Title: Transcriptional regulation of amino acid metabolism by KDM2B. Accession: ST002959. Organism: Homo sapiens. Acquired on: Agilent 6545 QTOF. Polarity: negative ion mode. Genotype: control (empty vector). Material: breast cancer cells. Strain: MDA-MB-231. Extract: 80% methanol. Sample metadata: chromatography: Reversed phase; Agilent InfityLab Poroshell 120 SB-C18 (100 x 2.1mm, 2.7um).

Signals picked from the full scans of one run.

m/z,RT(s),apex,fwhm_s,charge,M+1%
259.1550,691,3.6e4,6,-,-
383.0149,692,1.8e5,187,-,-
281.0027,692,1.1e5,40,-,-
300.0629,692,1.2e5,5,-,-
278.9875,692,1.2e5,42,-,-
336.0395,692,9.8e4,5,-,-
381.1672,692,8.9e4,6,1,21
346.0683,692,6.0e4,4,-,-
461.0071,692,5.7e4,55,-,-
459.0482,692,5.5e4,17,1,23
241.1444,692,5.2e4,7,-,-
441.0199,692,4.7e4,76,1,23
271.1557,692,4.2e4,5,1,24
215.0416,692,3.9e4,10,-,-
267.0056,693,6.3e4,83,-,-
511.0236,693,4.0e4,51,-,-
399.0091,693,1.2e5,155,-,-
431.0156,693,1.2e5,162,-,-
192.9886,693,6.6e4,10,-,-
347.0133,693,6.5e4,7,-,-
207.0460,693,4.8e4,7,-,-
479.0163,693,4.4e4,6,-,-
338.0334,693,3.6e4,38,-,-
187.1330,696,5.1e4,3,-,-
489.1987,696,3.7e4,6,1,33
259.1184,697,5.5e4,3,-,-
368.9995,697,2.0e5,103,-,-
345.0175,697,6.2e4,47,-,-
246.9999,698,1.1e5,8,-,-
264.0367,698,8.3e4,175,-,-
365.0236,699,1.2e5,62,-,-
377.0247,700,5.5e4,11,-,-
501.0194,700,5.2e4,77,-,-
177.0181,701,1.3e5,7,-,-
160.9754,701,5.3e4,11,-,-
242.9854,701,4.8e4,19,-,-
459.0113,701,4.8e4,4,-,-
245.1390,701,4.4e4,6,-,-
358.9955,703,3.3e5,102,-,-
209.0944,703,2.0e5,7,-,-
268.9853,703,9.5e4,59,-,-
411.0465,703,6.5e4,13,-,-
337.0289,703,2.4e5,197,-,-
343.0198,704,1.1e5,31,-,-
299.0124,704,4.8e4,9,-,-
214.9929,704,5.2e4,7,-,-
1034.5475,705,5.4e4,5,2,118
161.0446,706,5.6e4,6,-,-
515.0354,706,4.1e4,43,-,-
371.0148,706,1.4e5,114,-,-
289.1654,706,5.8e4,5,-,-
1035.5512,706,3.9e4,5,-,-
388.0298,706,3.9e4,113,-,-
228.9896,707,4.2e4,7,-,-
446.8925,707,3.6e4,9,-,-
374.9903,708,7.2e4,33,-,-
329.0043,708,1.5e5,60,-,-
292.9868,708,7.9e4,6,-,-
215.1282,709,1.9e5,5,-,-
289.0085,709,7.8e4,34,-,-
259.1550,711,9.9e4,5,1,13
427.0414,711,6.9e4,9,-,-
188.9508,711,1.5e5,8,-,-
317.0227,711,8.6e4,49,-,-
459.0480,711,4.9e4,7,-,-
253.1077,712,1.1e5,7,1,21
206.0165,712,6.0e4,52,-,-
214.9927,712,4.8e4,13,-,-
271.1554,713,4.7e4,7,1,21
403.1977,713,8.5e4,6,1,21
311.0132,713,6.0e4,9,-,-
296.9977,714,3.6e5,19,1,7
451.0025,714,1.0e5,30,-,-
264.1375,714,9.4e4,4,-,-
296.1476,714,8.0e4,5,-,-
206.0494,714,4.8e4,5,-,-
177.0182,714,1.4e5,11,-,-
406.9968,714,8.1e4,38,-,-
193.0898,714,8.1e4,4,-,-
293.0033,714,5.6e4,69,-,-
421.1869,714,5.1e4,4,-,-
459.0113,714,4.5e4,4,-,-
273.1711,714,3.7e4,5,-,-
279.1271,715,1.4e5,5,-,-
403.0210,715,1.1e5,60,1,14
418.2345,716,1.3e5,5,1,24
587.7627,716,1.6e5,5,2,57
173.0270,716,8.6e4,11,-,-
372.2295,716,7.9e4,5,1,24
461.0445,716,6.2e4,8,-,-
207.0460,716,4.9e4,22,-,-
427.0415,717,6.5e4,4,-,-
343.1588,717,5.6e4,5,-,-
326.9888,718,2.9e5,34,-,-
361.0104,718,1.9e5,53,-,-
445.0324,718,9.2e4,134,-,-
258.1708,718,8.3e4,5,-,-
160.9754,718,5.1e4,14,-,-
259.1550,719,8.7e4,5,-,-
161.0445,719,5.5e4,4,-,-
215.1282,719,9.0e4,5,-,-
312.9905,719,5.9e4,6,-,-
139.0001,719,3.8e4,31,-,-
293.1507,720,1.8e5,4,-,-
343.0030,720,1.8e5,23,-,-
339.1558,720,1.3e5,5,1,21
503.2144,720,1.0e5,5,1,26
329.1897,720,6.6e4,5,1,24
242.9855,720,4.2e4,15,-,-
273.1346,720,4.2e4,8,-,-
529.0139,721,3.8e4,45,-,-
300.9916,722,1.3e5,134,-,-
271.0010,722,1.3e5,11,-,-
186.9977,722,5.6e4,47,-,-
417.0001,722,1.0e5,7,-,-
348.9933,722,8.0e4,5,-,-
207.0172,722,4.4e4,7,-,-
405.0161,723,3.7e5,138,-,-
369.0350,723,1.7e5,9,-,-
401.0048,723,1.9e5,91,-,-
283.0007,723,1.2e5,142,-,-
397.0299,723,1.2e5,131,-,-
511.0232,723,4.5e4,4,-,-
320.9983,724,1.7e5,67,-,-
287.0120,724,1.2e5,107,-,-
303.0077,724,1.1e5,81,-,-
313.0112,724,6.2e4,6,-,-
251.0925,725,2.6e5,5,1,15
269.0849,725,2.0e5,6,1,19
173.0445,725,7.4e4,6,-,-
459.0475,725,5.6e4,26,-,-
253.0102,725,5.4e4,22,-,-
284.9963,725,1.1e5,121,-,-
526.1664,725,4.0e4,6,1,42
407.0162,726,8.6e4,27,-,-
310.9950,726,6.4e4,20,-,-
519.0108,726,4.7e4,35,-,-
425.0254,726,7.2e4,85,-,-
281.0451,726,6.8e4,6,-,-
206.0165,726,5.6e4,4,-,-
223.0192,727,8.5e4,48,-,-
259.1550,728,3.1e5,5,1,14
245.0017,728,1.1e5,17,-,-
406.0204,728,4.5e4,115,-,-
551.0166,728,4.3e4,54,-,-
287.1499,729,1.9e5,4,1,19
463.0227,729,1.2e5,155,-,-
521.0438,729,3.9e4,15,-,-
207.0460,730,6.0e4,6,-,-
228.9896,730,4.4e4,30,-,-
295.0003,730,8.8e4,108,-,-
222.0847,730,4.9e4,4,-,-
543.0290,730,3.7e4,30,-,-
344.9963,731,9.0e4,14,-,-
435.0280,731,8.2e4,3,-,-
299.0120,731,6.3e4,53,-,-
511.0400,731,4.3e4,14,-,-
489.0209,731,5.1e4,11,-,-
250.9944,732,5.7e4,3,-,-
368.9992,732,1.7e5,7,-,-
289.0084,732,7.9e4,14,-,-
268.9855,732,5.0e4,4,-,-
160.9754,732,4.8e4,5,-,-
162.9814,734,8.5e4,108,-,-
399.0260,734,9.8e4,3,-,-
272.1867,734,8.8e4,5,-,-
349.0121,734,7.1e4,18,-,-
279.0061,734,5.9e4,3,-,-
403.0211,735,1.1e5,18,-,-
241.1445,735,7.9e4,5,-,-
466.9979,735,7.0e4,65,-,-
206.0165,735,5.0e4,5,-,-
161.0445,736,4.9e4,4,-,-
370.9607,736,3.0e5,4,-,-
328.9879,737,1.5e5,9,-,-
445.0125,738,7.9e4,4,-,-
282.9824,738,1.7e5,12,-,-
206.0494,738,5.7e4,9,-,-
269.0020,738,5.0e4,6,-,-
96.9585,740,3.6e5,10,-,-
310.9948,740,5.2e4,4,-,-
252.9897,740,3.6e4,13,-,-
186.9976,740,3.7e4,4,-,-
353.0039,741,1.6e5,150,-,-
389.0052,741,1.6e5,146,-,-
344.9795,741,1.5e5,6,-,-
335.0132,741,1.3e5,172,-,-
273.1711,741,6.2e4,7,1,23
543.0111,741,4.5e4,21,-,-
356.9993,741,2.1e5,80,-,-
379.0011,741,1.8e5,92,-,-
346.9952,741,1.6e5,21,-,-
271.1552,741,1.1e5,5,1,14
411.0461,741,8.2e4,37,-,-
517.0314,741,4.1e4,37,-,-
280.9830,742,1.4e5,9,-,-
315.0069,742,9.7e4,70,-,-
311.0127,743,5.2e4,13,-,-
369.0350,743,1.7e5,16,-,-
331.0458,743,6.8e4,6,-,-
